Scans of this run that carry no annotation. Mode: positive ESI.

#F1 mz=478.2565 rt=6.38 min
mz         int
162.1224   2420
328.0306   2315
347.1198   3421
409.2265   2367
433.1856   2474
434.2563   9999
435.2599   4000
438.2136   2526
448.2731   3052
456.2078   3104

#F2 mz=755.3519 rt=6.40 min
mz         int
95.0478    3044
252.9452   2663
316.1414   2663
505.2541   3261
527.0720   2772
631.5272   2935
709.0722   2717
751.5017   9999
752.4873   2772
753.5771   3477

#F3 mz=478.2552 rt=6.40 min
mz         int
329.1987   5619
379.1606   3987
420.2403   4703
434.2582   9999
435.2731   6012
449.2783   4771
451.2103   4574
454.1753   5291
456.2031   4771
476.3079   4509

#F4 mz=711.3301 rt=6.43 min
mz         int
350.2747   6151
363.2214   6041
385.1810   8239
451.2125   5822
457.0726   5822
464.8735   6484
673.4500   9999
674.4720   7473
707.4680   6041
709.4339   7031

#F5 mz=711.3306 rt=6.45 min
mz         int
151.1105   5201
166.1684   5700
205.0252   5300
241.1156   5502
451.1327   5902
661.3035   5601
673.4584   6100
707.4772   9999
708.4841   6199
709.4261   6401

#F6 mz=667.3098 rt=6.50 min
mz         int
165.0520   6987
169.0510   5534
348.3896   4658
445.8738   5048
534.8998   4951
629.4255   9999
630.4013   4951
638.0708   5240
663.4396   6501
665.4023   8248

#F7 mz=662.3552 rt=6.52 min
mz         int
197.0748   4451
219.1236   4621
279.1655   4706
299.1974   4370
339.7387   4451
519.2274   4370
602.2100   4536
629.4274   9999
645.4132   8237
659.4448   4451

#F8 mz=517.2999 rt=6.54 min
mz         int
140.9861   8619
233.1221   9306
298.2689   9999
379.1730   8099
468.8514   7586
470.8527   8792
478.2257   8273
480.7877   8792
514.4032   7586
514.8071   8619

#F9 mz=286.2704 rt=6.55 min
mz         int
129.0899   2974
149.8631   2768
171.0176   2615
189.9970   2922
233.1399   2667
233.9061   2409
237.2380   2974
238.0049   3179
274.1971   2461
284.1603   9999

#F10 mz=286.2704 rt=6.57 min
mz         int
109.1039   3283
113.0653   2727
123.1199   2424
173.1370   2777
220.9414   2625
254.0923   2625
256.9485   2373
261.9838   2373
268.3099   2727
284.1607   9999

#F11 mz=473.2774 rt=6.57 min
mz         int
116.9983   6047
168.8388   5349
175.1457   5118
214.9315   5583
243.2054   5932
328.0996   6047
408.3219   5000
422.7695   4884
428.1748   9999
429.3161   5118

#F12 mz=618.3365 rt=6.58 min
mz         int
135.0995   5880
165.0918   5880
226.9509   9409
356.8973   6586
441.4225   8707
459.4447   9999
460.4610   7176
551.3610   7644
571.3683   6942
601.4066   5880

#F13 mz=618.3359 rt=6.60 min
mz         int
233.1859   9999
235.1314   6046
307.1762   5117
459.4376   7135
489.2640   5428
559.3236   5503
571.1644   5660
585.4138   8992
601.3956   5039
614.1927   4728

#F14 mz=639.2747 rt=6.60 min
mz         int
233.1584   5333
238.2446   5886
321.1843   5777
347.1725   5886
385.1429   9999
468.9717   5000
528.8013   5109
568.2816   5223
600.6822   5553
605.4611   5223

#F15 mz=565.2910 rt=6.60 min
mz         int
133.9849   5157
199.0998   9999
289.9799   4838
299.0940   5695
325.1951   5051
561.3773   5805
562.3427   6125
562.4045   9565
563.3505   7092
563.3982   6662

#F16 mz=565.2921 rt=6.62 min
mz         int
156.0744   5888
184.9787   5222
231.2451   6334
271.1515   5665
287.1439   9330
343.1946   5557
396.8761   5888
425.2342   7442
562.4036   6780
563.3524   9999

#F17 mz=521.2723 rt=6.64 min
mz         int
155.0692   6306
158.9662   5629
170.0873   5338
381.1839   7277
421.2163   7277
437.9803   5239
453.1605   5239
475.3286   5434
518.3654   9999
519.3377   9609

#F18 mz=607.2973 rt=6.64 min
mz         int
139.0740   4741
366.2960   6979
393.3123   4051
433.1921   4138
539.3588   4138
559.2949   4310
581.6210   4051
599.9796   6034
605.3677   9309
605.4216   9999

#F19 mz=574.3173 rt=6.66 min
mz         int
147.0774   9999
149.0288   6299
189.1642   6438
213.0744   6438
254.1463   7121
412.4981   6438
445.2459   9999
454.1593   6299
540.3574   6299
557.3658   6299

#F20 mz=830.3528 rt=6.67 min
mz         int
353.1374   5991
452.2070   6409
646.3450   9896
686.3792   6043
708.3517   4479
709.3627   4636
713.3797   4688
714.3939   7449
731.3959   9999
732.4003   7449

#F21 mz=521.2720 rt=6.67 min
mz         int
177.0361   3880
243.1211   5597
300.2455   4327
336.8905   3655
358.2102   4030
369.2224   3655
381.1810   6716
518.3737   9999
518.9269   3805
519.3375   7685

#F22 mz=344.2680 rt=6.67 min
mz         int
95.0868    2901
106.0880   8522
123.1176   2604
183.0755   2901
213.1091   2664
219.1113   3136
283.2616   9999
306.2487   2427
326.3045   7102
341.2612   2664

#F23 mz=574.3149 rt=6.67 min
mz         int
121.0659   9999
143.0892   5309
163.1172   4776
177.1156   7080
255.9606   5131
277.2169   6725
541.3696   7607
542.3744   5838
557.3646   6015
571.4227   6015

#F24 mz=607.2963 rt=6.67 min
mz         int
247.0809   6182
255.8969   5059
263.1279   5394
264.1362   5169
319.2290   6182
358.1161   5169
545.1455   5394
564.7900   5733
605.3563   9999
605.4078   7195

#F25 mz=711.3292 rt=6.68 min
mz         int
158.9635   879
252.2685   1007
283.2021   915
366.2948   9999
367.3006   2563
598.9561   897
647.8123   824
673.4524   1135
674.4562   1172
709.4226   2014

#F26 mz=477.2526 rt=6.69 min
mz         int
162.1251   3703
247.9825   3146
281.0331   3826
350.8894   3023
366.2931   9999
435.2702   3146
471.2576   3146
474.3441   3023
475.2935   3826
475.3423   4010

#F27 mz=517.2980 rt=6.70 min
mz         int
95.0498    2769
171.0595   2871
174.0297   2871
261.1052   2719
287.1436   2769
359.2077   3589
424.2311   2616
473.5151   2924
499.3639   4770
515.3533   9999

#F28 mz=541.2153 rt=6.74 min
mz         int
121.0662   3023
191.1092   3197
201.1655   3605
274.7242   3255
275.2059   2848
468.4063   2965
498.4010   2965
499.3698   2905
538.3345   6918
539.3504   9999

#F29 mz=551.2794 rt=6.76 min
mz         int
171.0640   6026
194.1940   6436
270.3158   6436
330.9090   6026
349.2953   6026
384.0692   6436
386.9955   7120
485.3428   6026
487.3394   9999
526.9984   6163

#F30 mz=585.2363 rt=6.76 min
mz         int
142.0602   2287
170.0921   2242
215.0915   3273
287.1431   3453
304.2320   3230
311.9363   2332
353.1287   2197
511.2941   2735
582.3500   4036
583.3760   9999

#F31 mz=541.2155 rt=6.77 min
mz         int
142.0626   2600
163.1449   2700
165.1000   2900
205.1472   2551
220.9646   2500
347.2307   3400
413.2431   4199
521.2631   2551
538.3268   4148
539.3479   9999

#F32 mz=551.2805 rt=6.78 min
mz         int
112.0601   9226
264.9318   9999
288.1486   8654
291.1591   9226
292.2704   9037
315.2625   8654
332.9485   8459
443.1076   9226
465.2457   8459
487.1634   8459

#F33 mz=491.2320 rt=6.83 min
mz         int
140.0469   6314
169.0517   6735
183.0346   5681
221.0472   6208
338.1435   5892
379.1730   8945
431.2763   9999
467.1097   5892
475.2808   8524
489.3248   7680

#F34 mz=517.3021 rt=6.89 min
mz         int
97.0639    7759
141.1624   5920
142.0582   9601
158.9628   6051
270.2398   6185
379.9107   5920
499.3573   9999
500.3663   5920
506.2837   6969
515.7701   6315

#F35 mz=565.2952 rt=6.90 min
mz         int
155.0657   857
160.0709   575
161.0164   533
278.8775   585
326.2750   616
423.9091   533
437.5155   564
465.2469   1400
513.8824   616
563.3528   9999

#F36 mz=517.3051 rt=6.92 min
mz         int
279.0370   4904
305.2103   5756
349.2159   5375
379.1545   5092
421.2247   9999
431.1625   4433
437.7320   5473
454.0378   4433
475.2937   5092
499.3596   6039

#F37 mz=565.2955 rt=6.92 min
mz         int
142.0623   260
226.9522   260
234.0513   254
263.1240   313
280.1021   276
287.1705   276
362.9300   260
499.1594   323
547.2594   254
563.3541   9999

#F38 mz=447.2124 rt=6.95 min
mz         int
110.0367   8629
140.0468   6984
157.1422   8629
187.1223   7395
320.1143   7531
323.0974   6984
372.0450   7119
426.7464   8082
428.2151   7260
444.3401   9999

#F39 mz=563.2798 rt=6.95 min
mz         int
141.8611   9558
235.1376   8113
242.1170   8258
257.1841   7532
271.1474   7098
422.8504   9125
560.4000   9999
561.2811   9847
561.3214   9269
561.4006   8836

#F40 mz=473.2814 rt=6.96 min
mz         int
148.0487   5924
158.8905   5680
165.0872   6666
247.0593   5803
294.2162   5924
316.1890   5680
337.1567   6295
359.2196   6666
407.3044   5680
455.3659   9999

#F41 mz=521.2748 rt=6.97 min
mz         int
183.0992   600
215.0883   491
270.3286   669
357.7989   521
385.1675   521
421.2358   787
446.2501   502
459.9644   521
500.4143   521
519.3280   9999

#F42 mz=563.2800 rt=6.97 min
mz         int
164.1093   6536
213.1056   6668
221.9415   6409
301.8347   5896
342.6811   7693
449.7753   6795
526.3219   7820
540.2907   9999
561.3689   6668
561.3968   8719

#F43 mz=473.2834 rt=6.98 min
mz         int
150.1111   8182
180.1495   8000
226.9495   9999
227.1204   8182
246.9082   8000
337.1625   7818
361.2057   8000
384.3339   8364
411.1803   8364
470.2840   8000

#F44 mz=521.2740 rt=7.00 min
mz         int
111.0071   1084
135.0827   909
155.0659   1503
215.0968   822
259.0856   787
287.1458   804
319.1104   787
421.2265   1242
422.2277   787
519.3282   9999

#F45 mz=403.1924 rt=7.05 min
mz         int
149.1348   6852
267.2419   6577
303.1559   6164
364.8823   7536
387.1584   6164
391.9457   5756
395.6794   8086
396.0174   6577
400.3694   6302
401.2669   9999

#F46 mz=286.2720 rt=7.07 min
mz         int
121.1030   1507
139.1132   1507
153.1220   1323
189.0483   1600
218.9396   1477
220.9347   2000
260.1147   1323
268.2963   2923
284.2919   4920
284.3288   9999

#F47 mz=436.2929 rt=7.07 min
mz         int
189.1167   6577
219.8621   6972
242.2154   6316
281.0286   6972
282.9130   6050
385.9344   6444
392.2889   6183
433.2568   8816
433.2918   9999
436.2968   7366

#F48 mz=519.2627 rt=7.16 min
mz         int
279.1408   4090
341.2901   4454
345.1349   4364
420.0966   4183
427.2104   5090
452.3234   4454
463.8130   4273
471.1611   4183
476.7753   5364
517.3654   9999

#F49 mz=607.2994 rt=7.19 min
mz         int
158.9635   7453
223.0282   8361
256.2534   8361
260.9121   9999
277.1537   9448
455.3129   7996
491.2925   8539
536.4000   8361
571.4200   9448
607.2924   7635

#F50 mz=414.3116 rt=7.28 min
mz         int
113.0763   1479
114.0589   1913
131.0812   3891
310.3119   7944
311.3133   1238
312.3153   1269
354.3374   1383
371.3639   9999
372.3673   7172
397.3408   2654

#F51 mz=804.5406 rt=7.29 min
mz         int
163.0233   415
233.1339   422
266.7591   372
288.9188   422
328.1465   394
332.9543   372
391.2890   1074
436.3500   9999
437.3539   2412
438.3578   673

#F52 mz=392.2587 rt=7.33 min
mz         int
164.1048   4602
180.0994   2262
221.1745   9999
222.1835   5198
236.1580   3174
250.1767   8296
264.1919   2777
304.2257   3056
325.9659   2461
374.3039   6347

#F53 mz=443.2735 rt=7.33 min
mz         int
174.9904   6161
209.1397   7397
247.2030   5478
249.8977   5751
287.1101   6161
288.9167   9999
395.2839   5341
399.1624   5751
410.8792   7807
421.1714   5615

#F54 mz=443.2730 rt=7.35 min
mz         int
139.0388   9999
264.9424   7240
294.9445   6553
295.1188   6897
303.1129   7009
360.0849   7128
392.8589   6666
410.8307   6435
441.1260   6666
441.2885   8276

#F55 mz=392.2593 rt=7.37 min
mz         int
178.0827   425
192.1363   519
222.1787   738
236.1631   569
250.1778   926
261.1745   513
262.1774   9999
263.1806   1963
319.2823   469
374.3015   1839

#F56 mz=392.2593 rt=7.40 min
mz         int
233.1792   547
236.1591   464
250.1777   1806
261.1710   472
262.1767   9999
263.1811   1739
325.1649   497
368.1945   464
374.2997   1442
375.3054   646

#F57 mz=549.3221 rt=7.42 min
mz         int
52.9162    1391
117.9622   1594
119.0844   2260
262.1866   2928
281.1203   1565
315.0406   1623
393.3421   9999
394.3444   3245
470.1783   1507
547.3493   1913

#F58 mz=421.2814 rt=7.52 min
mz         int
175.1172   6334
220.9344   6632
249.8197   6237
274.1846   5643
315.1652   5843
350.8950   5643
356.0980   5643
390.7013   5445
414.3804   6632
419.2848   9999

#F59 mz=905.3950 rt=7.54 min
mz         int
149.0632   7031
242.9270   9222
299.0670   7031
331.0917   8437
354.1483   9999
381.2842   7968
572.4788   9062
585.4583   7187
691.0547   7968
693.4681   7343

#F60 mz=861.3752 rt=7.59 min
mz         int
167.0856   7934
297.0640   8569
315.0980   6985
341.1633   6985
402.9008   6664
466.3603   7620
750.1006   9999
780.6065   7934
842.4893   7459
859.4988   6824

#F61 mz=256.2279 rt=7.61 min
mz         int
126.9762   9999
149.1288   8034
151.1084   6064
165.1264   6064
172.1779   7049
183.9062   6228
189.1647   9014
193.1233   8363
200.2051   6228
233.9342   5900

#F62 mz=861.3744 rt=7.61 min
mz         int
150.0631   6809
203.1013   6375
226.9548   9999
262.9225   6955
307.2220   6809
493.2810   6668
636.4695   7823
651.7962   7249
859.4852   8697
859.5496   8263

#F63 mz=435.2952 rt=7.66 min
mz         int
207.0586   9496
296.1415   8816
304.1111   8477
308.1356   9999
308.9500   8477
371.7887   9319
379.2032   9496
403.7502   8816
412.7561   9831
426.2377   8816

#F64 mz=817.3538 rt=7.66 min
mz         int
109.1018   8473
221.1544   8814
268.9669   8641
349.1547   8473
435.3541   8305
483.4037   8305
603.5621   8814
679.2297   8814
813.5079   9999
815.5080   9318

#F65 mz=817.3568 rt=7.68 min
mz         int
149.0612   9408
262.9509   4950
371.9040   5347
455.1903   5842
601.4134   5052
639.4935   5052
747.2517   5249
813.4973   8122
814.5081   9999
815.5228   5944

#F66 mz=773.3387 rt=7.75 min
mz         int
150.0696   6138
226.9498   5569
263.1273   5795
323.2221   5229
459.3455   5912
498.8929   8295
521.3394   5229
587.2900   5229
769.4830   9999
771.4761   7386

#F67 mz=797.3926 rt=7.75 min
mz         int
316.1141   6805
357.1516   6317
358.1563   5274
583.3054   9999
584.3087   8885
598.3399   6389
655.3626   5069
667.3577   5138
695.3964   5274
795.4797   7426

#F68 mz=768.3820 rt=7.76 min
mz         int
149.0612   9999
150.0629   3615
233.1799   2159
270.9799   2394
287.2067   2207
288.9155   2534
299.1923   2722
348.1577   2159
369.1486   2301
440.9276   2159

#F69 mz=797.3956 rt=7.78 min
mz         int
149.0644   5518
429.1700   5793
493.3097   4551
511.2821   4621
583.3039   9999
584.3063   5726
585.3157   5036
667.3924   4758
794.5812   4828
795.4831   7587

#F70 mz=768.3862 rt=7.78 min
mz         int
149.0604   9999
150.0670   2944
193.0858   2500
226.9523   4443
251.2034   3166
498.8922   3000
597.3231   2556
726.8824   2666
765.4235   2722
765.4750   2722

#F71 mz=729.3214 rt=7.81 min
mz         int
48.9909    7744
123.0839   6619
150.0621   7465
150.0816   6760
357.1399   6760
459.2085   8590
469.2523   7465
617.2995   7323
649.4412   6477
727.4782   9999

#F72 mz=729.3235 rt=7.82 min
mz         int
150.0700   8213
180.0847   8213
198.9326   7911
262.9490   8508
374.3072   9851
411.1505   9704
584.3460   7911
596.3400   7911
725.4644   9999
726.4680   8810

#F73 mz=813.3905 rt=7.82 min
mz         int
357.1504   9999
373.1432   5156
385.1107   4750
427.1512   4252
445.1665   6560
581.2512   4478
581.2941   5654
599.2994   6513
600.3127   6290
642.3602   5023

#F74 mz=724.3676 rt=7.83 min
mz         int
147.0811   4014
149.0607   8423
257.1349   4567
279.1198   3700
283.2672   3858
529.1265   3779
653.4071   9999
686.3220   4567
721.4811   4802
722.4796   8740

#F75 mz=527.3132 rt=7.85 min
mz         int
148.0727   2518
195.0806   1583
262.1291   2987
339.0562   1799
353.2602   1619
398.7406   1655
495.3556   9999
497.3696   7087
498.3722   4895
520.3549   1763

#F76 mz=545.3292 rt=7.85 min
mz         int
142.0234   3084
157.0834   3014
258.8982   3289
305.1323   4179
416.1955   3494
497.2063   4384
511.7531   3631
513.2216   4042
542.4625   3769
543.3517   9999

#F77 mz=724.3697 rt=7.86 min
mz         int
133.1026   4233
149.0596   9999
150.0612   4233
161.1014   4864
195.1278   4323
449.3246   4503
561.4504   7656
562.4648   4685
600.3726   4323
653.4206   8106

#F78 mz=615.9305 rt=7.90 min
mz         int
129.0685   6577
197.1208   6713
215.1720   7535
434.2974   6713
609.8111   7399
612.3964   9999
612.4402   7399
612.9951   9591
613.3276   9178
614.3597   7807

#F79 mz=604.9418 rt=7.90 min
mz         int
516.4633   9999
516.9594   4460
525.9725   3725
545.9841   4214
546.4838   6371
554.9868   5243
567.3802   3528
569.4581   3871
575.5007   7256
575.9954   3628

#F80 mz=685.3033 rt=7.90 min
mz         int
142.9811   8133
155.0629   8813
165.0300   8301
259.0866   8301
298.3484   8301
347.1434   9999
401.9268   8982
594.7952   7964
616.1365   9487
683.3213   7964

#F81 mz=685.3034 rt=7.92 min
mz         int
149.0583   6940
177.0534   4906
199.0981   5553
288.9212   7871
451.1881   5462
563.3596   6481
611.4116   6390
647.3419   6293
681.4302   8977
682.4407   9999

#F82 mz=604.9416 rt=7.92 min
mz         int
516.4666   9999
524.9744   4741
525.4762   4039
525.9726   4272
545.9791   5587
546.9770   4462
575.5024   4179
576.5062   6243
584.0186   4132
584.5134   4272

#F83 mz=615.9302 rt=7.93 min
mz         int
380.1580   2323
472.2549   2455
542.4551   2412
579.2769   2368
580.2831   2981
597.3848   2542
613.0010   9999
613.3583   3595
613.4961   2455
614.0148   4865

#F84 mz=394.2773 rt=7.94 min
mz         int
233.2382   3381
329.3198   3139
348.6612   3332
356.9901   5312
362.6673   4155
376.6712   8310
377.0073   9999
377.3493   3091
382.3496   5605
382.6849   4926

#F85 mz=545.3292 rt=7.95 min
mz         int
121.0697   8110
174.0295   8678
277.8676   8869
291.8675   9814
329.1934   8302
368.3139   7925
438.4097   8678
467.8174   8110
542.3766   9999
543.2566   9622

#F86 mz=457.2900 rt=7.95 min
mz         int
160.1209   9019
183.0309   7379
201.1217   9999
205.0661   8359
218.2122   7379
254.0997   8526
307.2220   7379
342.2374   7211
386.0463   8034
450.7693   9506

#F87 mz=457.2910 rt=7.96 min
mz         int
86.0876    6766
124.0836   7538
204.9724   6766
330.6722   9999
335.1596   7076
337.1478   7844
373.1418   6923
398.2260   7538
421.1889   7844
438.2855   6923

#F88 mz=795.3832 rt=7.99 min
mz         int
357.1520   4674
429.1700   1792
469.2001   1937
483.2149   1743
491.2971   2010
509.2711   1792
581.2894   9999
582.2941   3632
583.2993   1962
667.3679   3318

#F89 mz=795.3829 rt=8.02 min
mz         int
357.1523   3891
362.9267   2414
387.1263   2651
455.1814   2449
483.2200   2349
525.2675   2550
581.2913   9999
582.2999   3689
623.3417   2316
667.3718   3689

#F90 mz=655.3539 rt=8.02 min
mz         int
101.0619   9999
158.9624   7163
226.9536   8162
358.0871   7498
368.9521   7665
374.3108   7330
414.8785   7498
611.4436   8162
640.8779   7330
650.8854   8162

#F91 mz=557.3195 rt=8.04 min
mz         int
217.0943   2361
220.0906   3028
414.2983   1639
496.3522   1862
525.3666   9999
526.3732   5028
527.3774   5305
554.2879   1889
555.2659   1639
555.3841   2279

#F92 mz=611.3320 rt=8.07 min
mz         int
105.0676   2666
137.0577   2666
205.2040   3436
228.1945   2872
345.1552   3537
451.3060   9999
525.3257   2615
588.4031   2615
595.3461   6511
609.4016   2615

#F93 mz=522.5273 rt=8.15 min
mz         int
162.1391   9191
184.8987   7741
248.0998   7905
262.8682   9835
380.2317   9677
402.2621   7741
476.8427   8706
489.4826   9191
519.8528   8384
520.3758   9999

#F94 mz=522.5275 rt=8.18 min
mz         int
133.1035   8750
214.0704   7501
235.1296   8394
274.2250   8394
277.1455   7501
433.1188   9287
433.2016   8750
470.1668   7145
473.9236   9999
484.7052   8213

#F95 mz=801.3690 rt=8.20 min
mz         int
243.0833   4516
289.2603   3676
539.2822   4904
577.2903   3743
585.3167   4065
619.3413   5483
674.3966   4386
797.4963   6968
798.5078   3613
799.5110   9999

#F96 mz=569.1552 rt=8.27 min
mz         int
158.9592   835
226.9500   1878
236.1582   817
264.8134   974
303.1686   870
427.3559   852
430.9173   1130
536.8472   870
566.4318   835
567.3837   9999

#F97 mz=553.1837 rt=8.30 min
mz         int
120.1365   6912
131.0106   7793
135.0543   7202
199.7636   7060
220.9333   6912
293.3102   7350
355.7182   7793
537.0084   9408
551.3528   8822
551.4771   9999

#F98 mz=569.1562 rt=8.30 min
mz         int
109.1049   902
262.2164   827
329.1064   846
362.9260   1448
503.2950   865
551.6967   902
565.0734   902
567.2418   865
567.3033   827
567.3871   9999

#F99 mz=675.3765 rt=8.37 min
mz         int
143.0831   7867
147.0686   8689
243.0759   7372
249.1817   7212
427.2941   7212
440.8665   7372
537.8295   7700
576.7977   8194
643.9429   7372
672.9525   9999

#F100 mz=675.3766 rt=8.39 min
mz         int
146.1169   5530
226.9497   9999
271.1450   5649
336.8943   6704
378.7265   5883
419.3215   9531
420.3270   6236
472.2595   5530
612.6181   5296
673.2924   5296

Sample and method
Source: Cyanobacteria
Instrument: maXis
Preparation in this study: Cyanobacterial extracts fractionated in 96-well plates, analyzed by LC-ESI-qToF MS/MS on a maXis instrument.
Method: LC-ESI-qToF MS/MS, maXis
Project: Cyanobacteria
Accession: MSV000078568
